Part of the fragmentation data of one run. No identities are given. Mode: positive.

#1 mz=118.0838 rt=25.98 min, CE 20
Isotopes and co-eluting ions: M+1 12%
**Large (>25%)** 118.0858

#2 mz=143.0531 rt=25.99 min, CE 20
**Large (>25%)** 83.0220

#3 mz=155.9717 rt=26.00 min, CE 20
**Large (>25%)** 98.9762

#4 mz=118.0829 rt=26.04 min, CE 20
**Large (>25%)** 118.0856

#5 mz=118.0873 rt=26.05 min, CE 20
**Large (>25%)** 118.0862

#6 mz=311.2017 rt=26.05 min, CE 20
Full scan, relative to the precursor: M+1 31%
**Large (>25%)** 311.2031

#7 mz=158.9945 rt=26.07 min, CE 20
**Large (>25%)** 98.9760

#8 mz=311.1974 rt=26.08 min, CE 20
**Large (>25%)** 311.2015

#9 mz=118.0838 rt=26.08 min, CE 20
**Large (>25%)** 118.0859

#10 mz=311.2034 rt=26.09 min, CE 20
**Large (>25%)** 311.2033

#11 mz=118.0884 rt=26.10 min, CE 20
**Large (>25%)** 118.0861

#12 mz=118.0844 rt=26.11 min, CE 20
**Large (>25%)** 118.0860

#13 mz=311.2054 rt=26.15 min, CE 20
**Large (>25%)** 311.2005

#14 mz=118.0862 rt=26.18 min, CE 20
**Large (>25%)** 118.0867

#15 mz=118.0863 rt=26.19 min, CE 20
**Large (>25%)** 118.0859

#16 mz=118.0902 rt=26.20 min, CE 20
**Large (>25%)** 118.0866

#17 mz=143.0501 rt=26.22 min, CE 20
**Large (>25%)** 83.0221

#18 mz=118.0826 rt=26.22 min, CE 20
**Large (>25%)** 118.0863

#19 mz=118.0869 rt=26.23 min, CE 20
**Large (>25%)** 118.0861

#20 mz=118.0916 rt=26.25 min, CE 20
**Large (>25%)** 118.0862

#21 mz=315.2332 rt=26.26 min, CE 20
**Large (>25%)** 315.2344

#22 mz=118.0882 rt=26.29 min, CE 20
**Large (>25%)** 118.0864

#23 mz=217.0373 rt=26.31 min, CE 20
**Large (>25%)** 98.9761
**Small (<25%)** 116.9866

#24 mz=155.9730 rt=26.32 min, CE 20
**Large (>25%)** 98.9757

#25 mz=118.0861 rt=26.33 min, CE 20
**Large (>25%)** 118.0852

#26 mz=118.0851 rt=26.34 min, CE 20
**Large (>25%)** 118.0857

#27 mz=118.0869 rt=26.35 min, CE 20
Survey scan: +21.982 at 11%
**Large (>25%)** 118.0861

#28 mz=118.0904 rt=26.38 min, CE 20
**Large (>25%)** 118.0863

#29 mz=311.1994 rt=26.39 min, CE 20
**Large (>25%)** 311.2026

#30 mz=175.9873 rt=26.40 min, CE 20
**Large (>25%)** 118.0866

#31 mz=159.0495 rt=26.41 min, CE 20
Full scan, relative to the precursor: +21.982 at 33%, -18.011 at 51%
**Large (>25%)** 98.9763

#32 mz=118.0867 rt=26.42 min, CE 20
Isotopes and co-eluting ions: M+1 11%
**Large (>25%)** 118.0856

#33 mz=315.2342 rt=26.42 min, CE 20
**Large (>25%)** 315.2342

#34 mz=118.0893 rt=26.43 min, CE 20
**Large (>25%)** 118.0865

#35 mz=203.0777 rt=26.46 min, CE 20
**Large (>25%)** 101.0093

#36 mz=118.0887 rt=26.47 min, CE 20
**Large (>25%)** 118.0864

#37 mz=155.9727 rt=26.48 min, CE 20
**Large (>25%)** 98.9759

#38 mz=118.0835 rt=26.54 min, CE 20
**Large (>25%)** 118.0865

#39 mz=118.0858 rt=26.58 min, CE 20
**Large (>25%)** 118.0867

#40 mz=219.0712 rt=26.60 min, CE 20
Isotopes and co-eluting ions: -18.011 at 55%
**Large (>25%)** 98.9765

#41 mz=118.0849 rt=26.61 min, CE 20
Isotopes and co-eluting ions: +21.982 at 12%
**Large (>25%)** 118.0870

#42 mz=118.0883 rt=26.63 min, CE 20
**Large (>25%)** 118.0868

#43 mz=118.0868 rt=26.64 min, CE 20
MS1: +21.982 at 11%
**Large (>25%)** 118.0865

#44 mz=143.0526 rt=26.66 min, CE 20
**Large (>25%)** 83.0227

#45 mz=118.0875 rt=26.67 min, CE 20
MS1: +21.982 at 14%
**Large (>25%)** 118.0865

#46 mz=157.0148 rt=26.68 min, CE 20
**Large (>25%)** 98.9759

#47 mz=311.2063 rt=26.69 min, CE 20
**Large (>25%)** 311.2013

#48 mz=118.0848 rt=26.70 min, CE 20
**Large (>25%)** 118.0856

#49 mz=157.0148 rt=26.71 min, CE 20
**Large (>25%)** 98.9757

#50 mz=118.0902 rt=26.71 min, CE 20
**Large (>25%)** 118.0859

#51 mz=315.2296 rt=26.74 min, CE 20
**Large (>25%)** 315.2343

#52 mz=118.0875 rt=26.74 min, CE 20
**Large (>25%)** 118.0866

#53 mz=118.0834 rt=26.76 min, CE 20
**Large (>25%)** 118.0866

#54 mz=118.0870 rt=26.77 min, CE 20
**Large (>25%)** 118.0858

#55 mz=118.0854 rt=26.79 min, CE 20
**Large (>25%)** 118.0864

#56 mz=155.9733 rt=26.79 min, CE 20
**Large (>25%)** 98.9761

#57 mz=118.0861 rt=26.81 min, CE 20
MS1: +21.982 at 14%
**Large (>25%)** 118.0862

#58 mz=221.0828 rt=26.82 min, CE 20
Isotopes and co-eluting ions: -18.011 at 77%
**Large (>25%)** 98.9767

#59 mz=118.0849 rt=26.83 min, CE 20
**Large (>25%)** 118.0859

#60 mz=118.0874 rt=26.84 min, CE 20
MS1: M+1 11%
**Large (>25%)** 118.0861

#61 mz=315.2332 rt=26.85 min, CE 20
**Large (>25%)** 315.2324

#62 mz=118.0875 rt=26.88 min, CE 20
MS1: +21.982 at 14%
**Large (>25%)** 118.0858

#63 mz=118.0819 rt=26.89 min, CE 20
**Large (>25%)** 118.0865

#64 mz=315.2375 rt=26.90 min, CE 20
**Large (>25%)** 315.2343

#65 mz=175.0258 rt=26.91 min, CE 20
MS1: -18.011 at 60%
**Large (>25%)** 118.0870

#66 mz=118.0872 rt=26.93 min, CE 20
**Large (>25%)** 118.0865

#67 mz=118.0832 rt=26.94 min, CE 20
**Large (>25%)** 118.0859

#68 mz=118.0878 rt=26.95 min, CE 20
**Large (>25%)** 118.0864

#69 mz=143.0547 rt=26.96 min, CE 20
**Large (>25%)** 83.0221

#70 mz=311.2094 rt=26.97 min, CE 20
**Large (>25%)** 311.1996

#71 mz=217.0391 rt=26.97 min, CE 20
**Large (>25%)** 98.9760
**Small (<25%)** 116.9870

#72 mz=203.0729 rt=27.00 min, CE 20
**Large (>25%)** 119.0182

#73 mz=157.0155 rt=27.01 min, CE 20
**Large (>25%)** 98.9763

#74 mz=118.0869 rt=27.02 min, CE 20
**Large (>25%)** 118.0866

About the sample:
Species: Homo sapiens
MS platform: Bruker Impact II QqTOF
Preparation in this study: Serum extracted with methanol and methyl tert-butyl ether, polar phase reconstituted in acetonitrile/water; HILIC (SeQuant ZIC-pHILIC) LC-MS/MS on Bruker Impact II QqTOF, data-dependent acquisition, positive mode.
Clinical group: compensated NAFLD-related cirrhosis
Material: serum
Method: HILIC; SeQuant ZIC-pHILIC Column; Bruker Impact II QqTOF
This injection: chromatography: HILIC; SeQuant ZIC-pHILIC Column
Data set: Cirrhosis-related metabolomics study
